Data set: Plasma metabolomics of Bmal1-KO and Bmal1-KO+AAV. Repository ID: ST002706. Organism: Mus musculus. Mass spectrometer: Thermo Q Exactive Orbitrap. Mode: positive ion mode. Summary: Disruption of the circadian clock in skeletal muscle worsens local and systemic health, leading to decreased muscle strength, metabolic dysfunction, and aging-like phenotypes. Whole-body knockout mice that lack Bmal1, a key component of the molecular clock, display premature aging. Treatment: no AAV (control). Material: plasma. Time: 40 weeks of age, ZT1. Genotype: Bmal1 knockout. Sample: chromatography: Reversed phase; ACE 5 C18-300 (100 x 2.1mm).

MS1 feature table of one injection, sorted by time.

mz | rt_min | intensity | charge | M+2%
277.179 | 12.25 | 2.3e5 | 1 | -
219.137 | 12.25 | 2.0e5 | 1 | -
167.143 | 12.27 | 2.2e5 | 1 | -
223.169 | 12.30 | 1.3e5 | 1 | -
311.184 | 12.31 | 6.0e5 | 1 | -
281.138 | 12.31 | 4.8e5 | 1 | -
293.208 | 12.31 | 1.8e5 | 1 | -
253.215 | 12.31 | 1.5e5 | 1 | -
267.158 | 12.32 | 1.9e5 | - | -
123.117 | 12.32 | 1.6e5 | 1 | -
227.200 | 12.32 | 1.6e5 | 1 | -
209.153 | 12.33 | 2.7e5 | 1 | -
135.117 | 12.34 | 2.0e5 | 1 | -
81.521 | 12.39 | 4.5e5 | - | -
297.242 | 12.39 | 3.5e5 | 1 | -
279.231 | 12.39 | 3.4e5 | 1 | -
337.234 | 12.39 | 2.3e5 | 1 | -
315.252 | 12.39 | 3.6e5 | 1 | -
544.339 | 12.44 | 1.8e5 | - | -
337.272 | 12.45 | 1.8e5 | 1 | -
492.307 | 12.45 | 1.2e5 | 1 | -
272.257 | 12.46 | 3.0e5 | 1 | -
181.158 | 12.49 | 1.7e5 | 1 | -
323.257 | 12.49 | 1.3e5 | 1 | -
331.001 | 12.49 | 2.1e5 | 1 | 11
250.999 | 12.49 | 1.3e5 | - | -
603.291 | 12.49 | 1.1e5 | 1 | -
327.007 | 12.49 | 7.3e5 | 1 | 95
361.272 | 12.49 | 4.1e5 | 1 | 3
502.292 | 12.49 | 3.5e5 | 1 | 7
81.521 | 12.50 | 3.4e5 | - | -
129.127 | 12.50 | 3.1e5 | 1 | -
621.302 | 12.50 | 1.9e5 | 1 | 9
468.307 | 12.52 | 2.3e5 | 1 | -
357.278 | 12.52 | 2.0e5 | 1 | -
380.255 | 12.53 | 6.0e5 | 1 | -
478.292 | 12.53 | 1.3e5 | - | -
476.276 | 12.54 | 1.7e5 | 1 | -
177.054 | 12.55 | 8.9e5 | 1 | -
149.023 | 12.55 | 3.7e5 | 1 | -
231.231 | 12.55 | 1.5e5 | 1 | -
223.096 | 12.55 | 4.1e5 | 1 | -
354.284 | 12.56 | 8.1e5 | 1 | 3
245.078 | 12.56 | 2.3e5 | 1 | -
81.521 | 12.59 | 3.5e5 | - | -
273.205 | 12.59 | 2.0e5 | 1 | -
520.338 | 12.59 | 1.9e5 | 1 | 10
191.142 | 12.59 | 1.3e5 | 1 | -
579.291 | 12.61 | 4.2e5 | 1 | 8
597.302 | 12.61 | 2.3e5 | 1 | 7
310.234 | 12.62 | 1.2e5 | 1 | -
288.252 | 12.62 | 1.6e5 | 1 | -
81.521 | 12.63 | 3.5e5 | - | -
111.519 | 12.63 | 2.8e5 | - | -
643.283 | 12.63 | 2.4e5 | - | -
622.305 | 12.63 | 1.5e5 | 1 | -
361.273 | 12.64 | 1.1e5 | 1 | -
621.302 | 12.65 | 4.9e5 | - | -
518.323 | 12.65 | 5.6e5 | - | -
330.128 | 12.65 | 1.0e5 | - | -
109.522 | 12.65 | 1.1e5 | - | -
81.521 | 12.66 | 3.3e5 | - | -
407.300 | 12.66 | 1.9e5 | 1 | -
414.214 | 12.66 | 1.3e5 | 1 | -
421.316 | 12.66 | 9.7e5 | 1 | 4
768.536 | 12.66 | 1.5e5 | 1 | -
243.195 | 12.67 | 2.1e5 | 1 | -
211.169 | 12.67 | 1.5e5 | 1 | -
542.322 | 12.68 | 3.2e5 | 1 | -
235.168 | 12.68 | 2.0e5 | 1 | -
476.276 | 12.69 | 9.0e5 | 1 | -
526.292 | 12.69 | 2.5e5 | 1 | -
490.289 | 12.70 | 2.5e5 | 1 | -
81.521 | 12.70 | 3.0e5 | - | -
209.153 | 12.71 | 2.3e5 | 1 | -
193.122 | 12.71 | 1.3e5 | - | -
111.117 | 12.72 | 3.5e5 | - | -
500.276 | 12.72 | 2.6e5 | 1 | -
502.291 | 12.73 | 1.4e5 | 1 | -
257.114 | 12.74 | 2.0e5 | 1 | -
368.278 | 12.74 | 1.4e5 | 1 | -
81.521 | 12.76 | 3.6e5 | - | -
256.263 | 12.76 | 2.4e5 | 1 | -
494.323 | 12.78 | 8.1e5 | 1 | -
516.305 | 12.78 | 1.2e5 | 1 | -
278.638 | 12.78 | 1.8e5 | 2 | -
540.305 | 12.79 | 6.4e5 | 1 | -
564.304 | 12.80 | 3.4e5 | 1 | -
290.638 | 12.81 | 1.1e5 | 2 | -
452.276 | 12.82 | 1.7e5 | 1 | -
195.137 | 12.82 | 1.3e5 | 1 | -
571.086 | 12.83 | 1.2e5 | 1 | -
512.334 | 12.83 | 4.0e5 | 1 | 5
506.323 | 12.84 | 1.2e5 | 1 | -
526.291 | 12.85 | 2.5e5 | 1 | 13
241.179 | 12.86 | 1.3e5 | 1 | -
81.521 | 12.86 | 3.5e5 | - | -
223.169 | 12.86 | 1.3e5 | 1 | -
502.292 | 12.87 | 1.4e5 | 1 | -
214.252 | 12.87 | 2.9e5 | 1 | -
453.166 | 12.87 | 1.6e5 | 1 | 11
415.210 | 12.88 | 3.4e5 | 1 | -
437.192 | 12.88 | 2.4e5 | 1 | -
432.237 | 12.88 | 2.4e5 | 1 | -
546.282 | 12.88 | 2.2e5 | 1 | 9
492.307 | 12.90 | 1.5e5 | - | -
197.153 | 12.90 | 6.5e5 | 1 | -
213.184 | 12.91 | 4.7e5 | 1 | -
266.638 | 12.94 | 2.8e5 | 2 | -
532.278 | 12.94 | 1.5e5 | 1 | 11
247.166 | 12.95 | 1.1e5 | - | -
566.322 | 12.95 | 3.1e5 | 1 | -
193.122 | 12.95 | 1.1e5 | - | -
81.521 | 12.96 | 3.2e5 | - | -
441.335 | 12.96 | 1.5e5 | 1 | -
230.247 | 12.96 | 4.9e5 | 1 | -
183.174 | 12.96 | 4.3e5 | 1 | -
258.623 | 12.98 | 1.4e5 | 2 | -
227.200 | 12.99 | 3.9e5 | 1 | -
500.273 | 12.99 | 2.1e5 | 1 | -
338.289 | 12.99 | 1.7e5 | 1 | -
321.262 | 12.99 | 1.2e5 | 1 | -
81.521 | 13.00 | 3.0e5 | - | -
101.071 | 13.00 | 2.0e5 | - | -
227.127 | 13.01 | 9.8e5 | 1 | -
249.109 | 13.01 | 3.9e5 | 1 | -
244.154 | 13.01 | 1.7e5 | 1 | -
251.163 | 13.01 | 1.4e5 | 1 | -
83.086 | 13.01 | 1.2e5 | - | -
482.323 | 13.02 | 2.2e5 | 1 | -
524.273 | 13.02 | 1.9e5 | 1 | -
270.623 | 13.02 | 1.4e5 | 2 | -
277.236 | 13.03 | 2.7e5 | 1 | -
294.263 | 13.03 | 2.1e5 | 1 | -
282.623 | 13.03 | 1.7e5 | 2 | -
81.521 | 13.04 | 3.1e5 | - | -
548.273 | 13.04 | 2.3e5 | 1 | -
119.090 | 13.04 | 2.0e5 | 1 | -
125.071 | 13.04 | 1.4e5 | - | -
265.179 | 13.06 | 1.0e5 | 1 | -
182.985 | 13.06 | 1.1e5 | - | -
287.221 | 13.07 | 1.6e5 | 1 | -
299.257 | 13.07 | 1.6e5 | 1 | -
166.098 | 13.07 | 1.4e5 | - | -
81.521 | 13.08 | 2.8e5 | - | -
255.193 | 13.08 | 1.5e5 | 1 | -
233.210 | 13.09 | 3.1e5 | 1 | -
610.306 | 13.09 | 1.0e5 | 1 | -
185.153 | 13.10 | 8.7e5 | 1 | -
167.143 | 13.10 | 4.1e5 | 1 | -
558.294 | 13.10 | 3.0e5 | 1 | 15
111.541 | 13.10 | 1.2e5 | - | -
539.310 | 13.11 | 1.2e5 | 2 | -
271.657 | 13.11 | 4.9e5 | 2 | -
502.329 | 13.11 | 1.2e5 | - | -
520.026 | 13.11 | 1.0e5 | - | -
287.632 | 13.12 | 2.5e5 | 2 | -
84.081 | 13.12 | 2.0e5 | - | -
288.633 | 13.12 | 1.3e5 | 2 | -
291.646 | 13.12 | 3.6e5 | 2 | -
81.521 | 13.12 | 2.2e5 | - | -
125.000 | 13.12 | 1.2e5 | - | -
184.073 | 13.12 | 9.1e5 | - | -
283.657 | 13.12 | 1.2e5 | 2 | -
566.320 | 13.13 | 7.0e5 | 1 | -
184.063 | 13.13 | 1.5e5 | - | -
997.623 | 13.13 | 2.4e5 | 1 | 18
82.537 | 13.14 | 3.0e5 | - | -
303.646 | 13.14 | 2.4e5 | 2 | -
81.521 | 13.14 | 2.4e5 | - | -
170.055 | 13.14 | 1.1e5 | - | -
258.623 | 13.15 | 3.7e5 | 2 | -
250.634 | 13.15 | 1.0e5 | 2 | -
500.273 | 13.15 | 4.0e5 | 1 | -
282.622 | 13.15 | 3.3e5 | 2 | -
548.273 | 13.15 | 2.8e5 | 1 | -
955.576 | 13.15 | 1.3e5 | 1 | 12
525.278 | 13.15 | 1.1e5 | - | -
259.190 | 13.15 | 3.8e5 | 1 | -
270.623 | 13.15 | 3.5e5 | 2 | -
979.577 | 13.15 | 2.1e5 | 1 | 20
262.634 | 13.15 | 1.0e5 | 2 | -
524.274 | 13.16 | 3.3e5 | - | -
79.018 | 13.17 | 1.1e5 | - | -
84.081 | 13.18 | 2.0e5 | - | -
81.521 | 13.19 | 2.3e5 | - | -
505.303 | 13.19 | 1.3e5 | 1 | -
140.068 | 13.20 | 7.8e5 | 1 | -
81.521 | 13.20 | 2.8e5 | - | -
156.042 | 13.20 | 1.3e5 | - | -
257.210 | 13.20 | 1.2e5 | - | -
82.537 | 13.20 | 3.6e5 | - | -
255.231 | 13.20 | 1.2e5 | 1 | -
606.294 | 13.22 | 2.1e5 | 1 | 15
179.106 | 13.22 | 1.9e5 | 1 | -
209.153 | 13.22 | 2.3e5 | 1 | -
295.657 | 13.23 | 2.4e5 | 1 | -
311.632 | 13.23 | 1.9e5 | 2 | -
369.351 | 13.23 | 1.4e5 | - | -
312.633 | 13.23 | 1.0e5 | 2 | -
